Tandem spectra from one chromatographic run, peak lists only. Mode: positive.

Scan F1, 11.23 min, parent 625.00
m/e	Rel. Int.
512.503	41.9
487.360	58.8
443.335	84.6
399.308	49.0
301.076	38.6
279.093	100.0
201.047	94.3
124.087	42.3
100.076	59.9
98.962	74.8

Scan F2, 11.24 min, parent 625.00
m/e	Rel. Int.
512.503	50.5
487.362	46.3
443.334	66.2
399.309	38.2
301.076	36.8
279.094	100.0
201.047	84.5
124.087	37.2
100.076	55.0
98.962	66.5

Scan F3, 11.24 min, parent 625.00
m/e	Rel. Int.
512.504	82.8
487.361	57.1
443.334	78.9
399.306	42.8
301.076	38.7
279.094	100.0
201.046	89.5
124.087	37.5
100.076	59.8
98.961	72.1

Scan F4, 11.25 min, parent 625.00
m/e	Rel. Int.
512.504	88.8
487.361	43.6
443.334	65.3
399.309	40.3
301.076	36.5
279.094	100.0
201.046	90.2
124.087	30.1
100.076	54.3
98.961	72.1

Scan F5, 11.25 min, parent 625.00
m/e	Rel. Int.
512.504	77.6
487.361	45.5
443.333	66.6
399.307	34.2
301.076	39.4
279.094	100.0
201.047	91.9
124.087	37.8
100.076	50.9
98.962	62.2

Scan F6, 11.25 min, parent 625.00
m/e	Rel. Int.
512.505	70.3
487.360	48.0
443.334	69.4
399.308	40.9
385.179	36.8
279.094	100.0
201.047	97.0
124.087	40.7
100.076	56.2
98.962	75.1

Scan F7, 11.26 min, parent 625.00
m/e	Rel. Int.
512.504	50.9
487.361	51.0
443.334	69.6
399.309	42.0
279.094	99.7
270.279	53.2
201.047	100.0
124.087	39.8
100.076	63.8
98.962	72.2

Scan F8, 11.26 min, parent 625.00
m/e	Rel. Int.
487.362	49.8
443.335	68.8
399.307	39.7
385.178	37.8
301.076	40.1
279.093	100.0
270.279	80.0
201.046	97.6
100.076	64.5
98.961	78.4

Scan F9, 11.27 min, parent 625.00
m/e	Rel. Int.
487.360	53.7
443.333	66.6
399.308	39.8
385.179	44.8
279.094	100.0
270.280	94.3
201.046	90.1
124.087	42.5
100.076	69.8
98.962	73.6

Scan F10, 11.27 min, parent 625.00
m/e	Rel. Int.
487.361	47.1
443.333	72.3
399.309	40.9
385.178	42.5
279.094	100.0
270.280	99.8
201.047	93.8
196.134	41.1
100.076	57.6
98.962	73.8

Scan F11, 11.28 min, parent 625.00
m/e	Rel. Int.
487.360	44.5
443.334	58.9
385.178	39.2
279.094	100.0
270.280	90.6
210.149	43.5
201.046	90.5
196.134	61.1
100.076	54.9
98.962	61.4

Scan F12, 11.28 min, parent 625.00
m/e	Rel. Int.
487.361	46.9
443.334	67.3
399.308	47.8
279.094	100.0
270.279	76.4
210.150	62.3
201.047	87.9
196.134	89.3
100.076	57.2
98.962	75.0

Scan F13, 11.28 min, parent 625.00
m/e	Rel. Int.
487.360	43.2
443.333	61.7
279.094	90.6
270.279	65.0
214.144	48.4
210.149	69.1
201.047	90.4
196.134	100.0
100.076	51.3
98.962	69.8

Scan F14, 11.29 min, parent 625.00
m/e	Rel. Int.
487.360	34.5
443.335	57.4
376.319	51.5
279.094	77.9
214.144	48.8
210.149	65.2
201.047	76.8
196.134	100.0
100.076	47.0
98.962	57.1

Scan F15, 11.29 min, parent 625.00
m/e	Rel. Int.
487.361	34.0
443.334	47.3
376.319	65.5
279.094	77.4
214.144	46.5
210.149	70.9
201.046	70.6
196.134	100.0
100.076	44.5
98.962	51.6

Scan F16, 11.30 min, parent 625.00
m/e	Rel. Int.
487.360	36.9
443.334	54.0
376.318	75.0
279.094	74.6
214.144	46.6
210.148	67.0
201.047	78.7
196.133	100.0
100.076	46.8
98.961	52.2

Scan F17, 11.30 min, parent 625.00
m/e	Rel. Int.
443.335	51.1
376.319	72.6
279.093	77.6
214.145	45.4
210.149	71.2
201.047	68.6
196.133	100.0
124.087	33.2
100.077	44.6
98.962	51.1

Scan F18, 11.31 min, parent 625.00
m/e	Rel. Int.
487.361	39.8
443.334	55.0
376.319	75.1
279.093	82.1
214.144	43.9
210.149	73.0
201.047	84.7
196.134	100.0
100.076	48.5
98.961	62.0

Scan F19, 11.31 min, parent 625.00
m/e	Rel. Int.
487.360	41.0
443.334	58.0
376.319	66.3
279.094	100.0
214.144	50.1
210.149	69.5
201.047	94.1
196.133	93.4
100.076	56.7
98.961	65.5

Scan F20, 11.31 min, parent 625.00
m/e	Rel. Int.
487.361	40.9
443.334	64.7
376.319	41.5
279.093	100.0
210.149	59.9
201.047	97.8
196.133	83.7
124.088	43.6
100.077	58.4
98.962	61.0

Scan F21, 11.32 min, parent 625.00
m/e	Rel. Int.
487.361	44.7
443.333	59.8
399.308	37.6
279.094	100.0
210.149	52.7
201.047	82.4
196.134	64.8
124.087	37.4
100.076	59.5
98.961	63.8

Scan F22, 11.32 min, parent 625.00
m/e	Rel. Int.
487.361	40.7
443.334	61.2
399.307	38.9
301.076	36.3
279.094	96.1
201.047	100.0
196.134	48.6
124.087	41.5
100.076	58.4
98.962	69.7

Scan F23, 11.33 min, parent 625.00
m/e	Rel. Int.
487.361	45.2
443.334	70.5
399.309	40.6
301.076	36.7
279.094	100.0
201.047	97.4
196.133	42.3
124.088	44.0
100.077	68.3
98.962	71.5

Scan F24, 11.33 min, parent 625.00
m/e	Rel. Int.
487.360	36.5
443.333	63.5
399.308	39.4
369.297	27.3
301.076	36.3
279.094	100.0
201.046	86.0
124.087	40.8
100.076	54.7
98.962	63.0

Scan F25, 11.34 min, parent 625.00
m/e	Rel. Int.
487.360	45.0
443.334	63.5
399.308	38.0
376.318	45.6
369.297	50.5
279.094	95.6
201.047	100.0
124.088	45.8
100.076	69.2
98.962	71.8

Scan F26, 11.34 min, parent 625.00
m/e	Rel. Int.
487.360	40.1
443.335	59.6
399.308	35.4
376.319	70.0
369.298	74.6
301.077	36.0
279.094	90.2
201.046	100.0
100.076	51.4
98.961	63.4

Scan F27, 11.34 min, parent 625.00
m/e	Rel. Int.
487.360	35.9
443.334	54.6
413.324	40.9
376.319	98.3
369.298	100.0
279.094	87.6
201.047	74.2
124.087	31.3
100.076	50.6
98.962	53.3

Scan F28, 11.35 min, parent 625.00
m/e	Rel. Int.
487.361	27.6
457.351	27.3
443.334	41.3
413.323	56.5
376.319	100.0
369.298	95.7
279.094	67.8
201.047	61.8
100.076	36.1
98.962	45.4

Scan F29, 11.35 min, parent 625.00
m/e	Rel. Int.
487.360	24.6
457.351	34.2
443.335	37.4
413.324	75.7
376.319	84.2
369.298	100.0
279.094	55.4
201.048	56.5
100.076	35.3
98.962	38.5

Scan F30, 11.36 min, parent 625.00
m/e	Rel. Int.
501.375	24.0
457.350	53.9
443.333	27.3
413.323	94.3
376.318	74.8
369.297	100.0
279.093	51.6
201.046	47.4
100.076	31.6
98.962	33.0

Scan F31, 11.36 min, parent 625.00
m/e	Rel. Int.
501.376	32.8
457.350	64.5
443.334	25.2
413.323	100.0
376.319	49.4
369.297	80.7
279.093	43.8
201.047	43.3
100.076	22.1
98.962	26.3

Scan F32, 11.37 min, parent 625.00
m/e	Rel. Int.
545.402	26.2
501.376	42.1
457.350	79.4
414.327	21.3
413.324	100.0
376.319	31.1
369.298	66.8
279.094	31.5
201.046	31.8
100.076	21.7

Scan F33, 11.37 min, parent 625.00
m/e	Rel. Int.
589.429	24.3
545.402	27.9
501.376	47.2
457.350	86.1
414.326	21.0
413.324	100.0
369.298	56.9
284.295	23.3
279.094	30.2
201.046	30.4

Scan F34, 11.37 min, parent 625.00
m/e	Rel. Int.
589.428	26.0
545.402	33.9
501.376	57.6
458.353	21.8
457.350	100.0
414.327	20.8
413.324	92.6
369.297	50.1
279.095	31.2
201.047	28.3

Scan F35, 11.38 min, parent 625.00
m/e	Rel. Int.
589.429	24.4
545.402	35.8
501.376	60.2
458.353	24.8
457.350	100.0
413.324	86.9
369.297	42.7
284.296	18.4
279.093	26.0
201.047	24.6

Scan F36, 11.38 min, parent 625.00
m/e	Rel. Int.
589.428	25.4
545.403	40.5
501.376	62.6
458.354	25.1
457.350	100.0
413.324	85.0
369.298	43.1
279.094	32.0
201.047	29.2
98.962	20.8

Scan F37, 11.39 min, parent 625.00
m/e	Rel. Int.
589.428	24.2
545.402	34.9
501.376	63.3
458.354	22.9
457.350	100.0
414.328	18.0
413.324	79.2
369.298	36.1
279.094	27.2
201.047	24.1

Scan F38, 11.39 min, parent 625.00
m/e	Rel. Int.
589.428	22.9
545.402	34.3
501.376	65.6
458.354	24.8
457.350	100.0
413.324	74.3
369.297	34.8
279.093	27.2
201.047	24.5
98.962	17.9

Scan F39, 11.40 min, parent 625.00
m/e	Rel. Int.
589.428	22.9
545.404	36.7
501.376	64.3
458.354	22.9
457.350	100.0
413.324	73.4
369.298	35.8
279.094	32.8
201.047	26.8
100.076	17.6

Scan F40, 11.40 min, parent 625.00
m/e	Rel. Int.
589.429	24.2
545.402	35.5
501.376	62.1
458.354	21.6
457.350	100.0
413.324	71.3
369.298	41.0
279.093	30.7
201.047	31.3
98.962	18.9

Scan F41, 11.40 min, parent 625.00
m/e	Rel. Int.
589.427	24.2
545.402	34.7
501.376	65.9
458.354	24.8
457.350	100.0
413.324	74.9
369.297	48.9
279.094	31.8
201.047	30.1
98.962	21.8

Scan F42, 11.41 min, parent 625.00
m/e	Rel. Int.
589.429	23.5
545.403	36.7
501.377	63.7
458.354	23.4
457.350	100.0
413.324	76.7
369.298	57.8
279.093	34.7
201.047	33.8
98.962	20.4

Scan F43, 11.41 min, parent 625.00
m/e	Rel. Int.
589.430	23.4
545.403	35.6
501.376	61.7
458.354	23.5
457.350	100.0
413.324	91.1
369.298	58.8
279.094	37.5
201.046	35.4
98.962	22.8

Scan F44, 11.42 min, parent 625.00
m/e	Rel. Int.
589.428	25.0
545.402	32.2
501.376	55.1
458.354	22.6
457.349	100.0
439.267	32.3
413.324	88.1
369.298	60.2
279.094	39.4
201.047	33.7

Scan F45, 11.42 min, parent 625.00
m/e	Rel. Int.
589.428	25.2
545.403	39.2
501.376	56.0
458.354	24.0
457.350	100.0
439.266	46.0
413.324	93.0
369.298	56.4
279.094	33.9
201.046	30.0

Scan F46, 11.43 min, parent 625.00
m/e	Rel. Int.
589.428	25.7
545.402	35.5
501.377	61.6
458.353	25.2
457.350	100.0
439.267	57.1
413.324	98.4
369.297	49.0
279.094	32.1
201.047	30.6

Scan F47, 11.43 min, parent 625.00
m/e	Rel. Int.
589.429	24.6
545.403	35.3
501.376	58.8
458.354	22.9
457.350	100.0
439.267	61.4
413.324	85.0
369.298	44.6
279.094	23.5
201.047	23.4

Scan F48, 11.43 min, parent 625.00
m/e	Rel. Int.
589.427	26.8
545.402	37.2
501.376	60.5
458.354	25.4
457.350	100.0
439.267	74.8
413.324	90.3
369.297	40.4
279.094	26.3
201.047	24.5

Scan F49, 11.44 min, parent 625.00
m/e	Rel. Int.
589.429	26.4
545.402	39.4
501.376	60.7
458.353	24.5
457.350	100.0
439.267	83.1
413.323	82.5
369.297	33.4
279.094	22.3
201.047	21.5

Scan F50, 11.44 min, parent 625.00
m/e	Rel. Int.
589.428	22.0
545.402	36.0
501.376	63.8
458.353	23.0
457.350	100.0
439.267	94.0
413.324	80.1
369.297	27.0
279.094	23.2
201.047	20.8

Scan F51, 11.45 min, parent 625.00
m/e	Rel. Int.
589.428	21.4
545.402	34.8
501.376	60.8
458.353	21.8
457.350	96.5
440.271	22.8
439.266	100.0
413.324	75.4
369.298	26.4
279.093	21.4

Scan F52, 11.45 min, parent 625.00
m/e	Rel. Int.
545.402	30.5
501.376	53.5
458.353	18.8
457.350	82.9
440.270	22.1
439.266	100.0
413.323	64.3
369.297	19.2
279.094	20.5
201.047	18.6

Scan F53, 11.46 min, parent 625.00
m/e	Rel. Int.
589.428	18.2
545.402	30.5
501.376	50.8
457.350	80.5
440.271	22.6
439.266	100.0
425.288	24.6
413.323	57.0
279.094	20.5
201.047	20.4

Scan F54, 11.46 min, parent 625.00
m/e	Rel. Int.
545.402	29.5
501.376	57.4
457.350	83.2
440.271	21.2
439.267	100.0
425.288	56.3
413.324	62.2
369.298	19.4
279.094	24.4
201.046	22.4

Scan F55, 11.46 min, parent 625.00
m/e	Rel. Int.
545.404	25.2
501.378	45.1
457.352	76.3
439.268	73.9
425.289	100.0
413.325	51.5
279.094	21.4
100.076	31.7
98.962	30.6
69.994	21.4

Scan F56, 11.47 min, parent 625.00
m/e	Rel. Int.
545.404	17.5
501.376	28.2
458.354	10.3
457.350	43.6
439.267	29.7
426.291	22.9
425.287	100.0
413.323	29.9
279.093	15.4
201.047	15.5

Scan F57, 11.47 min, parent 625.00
m/e	Rel. Int.
545.402	9.7
501.375	17.8
457.349	26.5
439.266	11.5
426.290	22.3
425.287	100.0
413.324	19.6
405.309	7.2
279.094	11.9
201.047	11.5

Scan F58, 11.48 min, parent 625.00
m/e	Rel. Int.
545.402	6.5
501.376	12.5
457.350	19.7
426.291	22.0
425.288	100.0
413.323	15.0
405.310	6.0
279.094	9.8
201.046	8.8
100.076	5.8

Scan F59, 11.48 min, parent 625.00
m/e	Rel. Int.
545.403	5.3
501.375	10.0
457.350	16.1
426.291	21.1
425.287	100.0
413.323	12.6
279.094	8.5
201.047	8.4
100.076	5.8
98.962	5.2

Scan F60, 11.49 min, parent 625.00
m/e	Rel. Int.
501.376	9.7
457.349	15.6
426.291	21.9
425.287	100.0
413.324	13.3
405.308	6.0
279.094	9.5
201.046	8.7
100.076	6.4
98.962	6.4

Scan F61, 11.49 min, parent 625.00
m/e	Rel. Int.
525.349	7.3
501.375	10.9
457.349	18.1
426.291	22.7
425.287	100.0
413.323	14.6
369.298	7.7
279.094	11.4
201.047	12.1
100.076	7.2

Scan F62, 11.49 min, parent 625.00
m/e	Rel. Int.
525.349	9.7
501.375	14.5
457.350	22.4
426.291	23.8
425.287	100.0
413.324	19.0
369.298	12.7
279.094	18.0
201.047	16.1
98.962	10.0

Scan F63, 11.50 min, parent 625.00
m/e	Rel. Int.
501.375	20.3
457.349	34.1
426.291	21.8
425.287	100.0
413.324	28.9
369.298	24.1
279.093	25.3
201.047	24.3
100.076	15.3
98.962	14.6

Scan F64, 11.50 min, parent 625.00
m/e	Rel. Int.
525.349	25.3
501.374	32.8
457.349	58.6
425.287	100.0
413.324	50.0
369.298	53.3
279.094	44.5
201.046	42.4
100.076	27.1
98.962	26.7

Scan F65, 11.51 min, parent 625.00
m/e	Rel. Int.
525.349	38.7
501.375	44.3
457.349	79.0
425.288	79.2
413.324	68.6
369.298	100.0
279.094	62.5
201.047	64.2
100.076	35.9
98.962	32.2

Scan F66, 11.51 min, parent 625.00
m/e	Rel. Int.
525.349	32.4
501.374	42.2
457.348	71.3
425.287	40.7
413.323	70.1
369.298	100.0
279.093	48.3
201.046	44.2
100.076	30.7
98.962	28.9

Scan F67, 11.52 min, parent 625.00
m/e	Rel. Int.
589.429	31.4
545.402	32.3
525.350	29.1
501.377	47.2
457.349	76.0
413.325	81.8
369.297	100.0
279.094	49.8
201.047	44.5
100.076	28.6

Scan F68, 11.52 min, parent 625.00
m/e	Rel. Int.
589.428	46.1
545.401	40.5
525.350	28.7
501.376	52.3
457.349	85.2
413.323	91.9
369.298	100.0
279.094	49.2
201.047	45.9
100.076	25.8

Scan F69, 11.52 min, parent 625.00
m/e	Rel. Int.
589.428	47.8
545.401	45.9
525.349	22.2
501.376	57.2
457.349	82.2
413.324	100.0
369.297	78.6
279.094	35.8
201.047	38.5
100.076	24.9

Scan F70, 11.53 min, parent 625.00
m/e	Rel. Int.
589.428	54.9
545.403	53.1
501.375	66.5
457.349	98.3
414.327	22.5
413.324	100.0
369.297	59.6
279.094	37.4
201.047	37.7
100.076	22.4

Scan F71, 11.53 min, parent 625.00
m/e	Rel. Int.
589.428	52.5
545.403	59.1
501.376	72.6
458.353	22.6
457.349	100.0
414.328	19.4
413.323	93.1
369.297	40.7
279.093	28.6
201.047	28.8

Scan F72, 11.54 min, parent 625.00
m/e	Rel. Int.
589.427	50.1
545.402	59.8
502.378	19.1
501.376	75.8
458.353	24.7
457.350	100.0
413.323	87.9
369.297	30.9
279.094	25.3
201.046	25.6

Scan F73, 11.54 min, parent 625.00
m/e	Rel. Int.
589.428	46.6
545.402	62.6
502.378	18.6
501.376	80.5
458.353	25.5
457.349	100.0
413.323	73.9
369.297	23.6
279.093	28.8
201.046	27.6

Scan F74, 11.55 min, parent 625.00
m/e	Rel. Int.
589.427	39.8
545.402	63.3
502.379	20.5
501.376	85.8
458.353	24.5
457.349	100.0
413.323	69.4
369.298	20.1
279.094	31.0
201.046	28.2

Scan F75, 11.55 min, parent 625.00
m/e	Rel. Int.
589.428	33.1
581.243	25.4
545.403	57.3
501.376	84.7
458.353	21.3
457.350	100.0
413.324	63.1
279.094	36.2
201.047	33.5
98.962	20.1

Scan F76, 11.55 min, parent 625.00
m/e	Rel. Int.
589.428	27.8
581.242	35.6
545.402	55.6
501.376	85.9
457.349	100.0
413.324	63.1
279.093	37.4
201.047	38.6
100.076	27.9
98.962	23.0

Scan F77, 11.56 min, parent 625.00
m/e	Rel. Int.
581.243	44.4
545.401	46.5
501.375	79.5
457.349	100.0
413.324	64.6
279.093	52.3
201.046	53.3
124.088	26.3
100.076	33.8
98.962	31.5

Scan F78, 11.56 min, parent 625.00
m/e	Rel. Int.
581.243	35.4
545.402	47.4
501.375	74.7
457.349	100.0
443.334	36.1
413.324	66.0
279.093	65.7
201.046	67.2
100.076	46.0
98.962	42.3

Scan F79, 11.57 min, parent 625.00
m/e	Rel. Int.
545.402	39.8
501.376	70.9
457.349	100.0
443.333	41.7
413.323	75.4
279.094	83.7
201.046	81.0
124.088	35.4
100.076	49.3
98.962	45.2

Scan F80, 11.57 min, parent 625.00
m/e	Rel. Int.
545.403	36.1
501.376	56.7
457.349	86.7
443.335	49.7
413.324	80.6
369.298	35.8
279.093	100.0
201.047	89.4
100.076	56.2
98.962	48.5

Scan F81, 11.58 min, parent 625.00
m/e	Rel. Int.
501.375	54.9
457.349	98.2
443.334	51.6
413.324	71.7
369.298	41.1
279.094	97.0
201.046	100.0
124.087	43.0
100.076	68.0
98.962	61.6

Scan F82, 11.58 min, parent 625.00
m/e	Rel. Int.
501.376	51.0
457.350	87.1
443.334	47.5
413.323	58.3
369.298	41.4
279.094	100.0
201.047	90.4
124.087	42.5
100.076	62.9
98.962	52.1

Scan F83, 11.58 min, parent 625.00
m/e	Rel. Int.
501.375	41.9
457.349	74.7
443.334	48.9
413.324	56.3
369.297	37.2
279.093	100.0
201.046	92.4
124.087	41.4
100.076	54.5
98.962	56.1

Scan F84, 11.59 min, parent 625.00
m/e	Rel. Int.
501.377	45.3
457.350	67.3
443.334	51.3
413.324	60.2
369.299	38.2
279.093	100.0
201.046	89.8
124.088	39.3
100.076	59.7
98.962	52.4

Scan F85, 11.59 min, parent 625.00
m/e	Rel. Int.
501.376	37.5
457.350	72.7
443.335	46.1
413.323	55.3
301.076	39.7
279.093	100.0
201.047	94.3
124.087	40.9
100.076	59.6
98.962	51.8

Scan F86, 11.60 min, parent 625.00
m/e	Rel. Int.
501.374	31.2
457.349	58.4
443.334	38.5
413.324	45.9
301.075	41.2
279.093	100.0
201.047	88.1
124.087	35.7
100.076	49.6
98.962	44.6

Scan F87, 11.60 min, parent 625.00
m/e	Rel. Int.
501.377	41.6
457.350	72.3
443.333	55.5
413.324	62.0
369.298	40.0
301.075	42.9
279.094	100.0
201.047	96.1
100.076	68.7
98.962	50.0

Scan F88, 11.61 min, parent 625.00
m/e	Rel. Int.
501.375	46.1
457.348	78.2
443.335	56.2
413.324	59.8
301.076	57.6
279.093	100.0
201.047	96.0
124.087	39.5
100.076	68.0
98.962	54.8

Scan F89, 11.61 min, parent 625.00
m/e	Rel. Int.
457.349	54.1
443.335	46.2
413.323	48.5
313.167	40.1
301.075	53.1
279.093	100.0
201.047	94.4
124.087	36.9
100.076	56.0
98.962	50.4

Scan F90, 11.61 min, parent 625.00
m/e	Rel. Int.
457.350	66.7
443.334	56.7
413.324	52.8
313.168	53.5
301.076	56.8
279.094	100.0
210.149	51.0
201.047	97.8
100.076	57.8
98.962	56.2

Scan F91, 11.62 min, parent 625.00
m/e	Rel. Int.
457.349	44.2
443.334	40.9
413.323	42.3
313.168	39.3
301.076	48.7
279.094	100.0
210.148	53.1
201.046	76.1
100.076	48.1
98.962	42.0

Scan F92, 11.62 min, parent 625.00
m/e	Rel. Int.
457.350	59.9
443.334	57.2
413.324	61.6
301.076	55.2
284.295	57.2
279.094	100.0
210.148	72.1
201.047	93.4
100.076	69.5
98.962	58.8

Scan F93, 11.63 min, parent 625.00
m/e	Rel. Int.
573.129	52.4
457.350	57.4
443.334	52.1
413.323	52.3
301.076	46.4
284.295	57.2
279.094	100.0
210.149	76.9
201.047	97.1
100.076	62.2

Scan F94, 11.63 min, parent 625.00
m/e	Rel. Int.
573.128	79.4
457.350	58.8
443.334	51.2
413.323	46.8
301.077	55.0
279.093	100.0
210.148	70.5
201.047	92.9
100.076	58.9
98.962	47.9

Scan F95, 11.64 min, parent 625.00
m/e	Rel. Int.
573.128	94.1
457.350	53.6
443.334	52.6
413.324	47.7
279.094	100.0
211.112	48.2
210.149	67.7
201.046	93.7
100.076	56.7
98.962	49.5

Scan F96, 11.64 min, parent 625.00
m/e	Rel. Int.
574.130	43.1
573.128	100.0
457.349	47.5
443.334	44.2
301.075	41.1
279.094	90.9
210.149	54.4
201.047	87.5
100.076	52.9
98.962	42.1

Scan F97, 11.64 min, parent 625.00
m/e	Rel. Int.
574.129	43.4
573.128	100.0
457.350	48.9
443.334	40.6
413.323	37.5
279.094	85.1
210.149	46.5
201.047	81.8
100.076	47.7
98.961	37.6

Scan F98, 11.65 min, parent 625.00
m/e	Rel. Int.
574.130	43.6
573.128	95.0
457.350	48.0
443.334	40.2
413.324	37.6
279.094	98.7
210.149	41.9
201.046	100.0
100.076	53.3
98.962	41.7

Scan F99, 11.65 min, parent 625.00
m/e	Rel. Int.
573.129	92.7
457.350	49.7
443.335	45.8
413.324	44.0
279.094	100.0
210.149	39.5
201.047	93.2
124.087	40.8
100.076	56.7
98.962	49.7

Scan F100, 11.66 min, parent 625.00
m/e	Rel. Int.
573.127	65.6
457.349	45.4
443.334	42.2
413.324	38.4
301.076	34.4
279.094	100.0
201.047	85.1
124.087	35.3
100.076	59.8
98.962	40.0

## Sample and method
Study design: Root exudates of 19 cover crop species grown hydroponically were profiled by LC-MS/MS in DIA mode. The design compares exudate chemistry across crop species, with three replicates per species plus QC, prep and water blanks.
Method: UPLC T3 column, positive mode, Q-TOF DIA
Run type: pooled QC
Data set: CoverCrop RootExudates LCMS/MS DIA
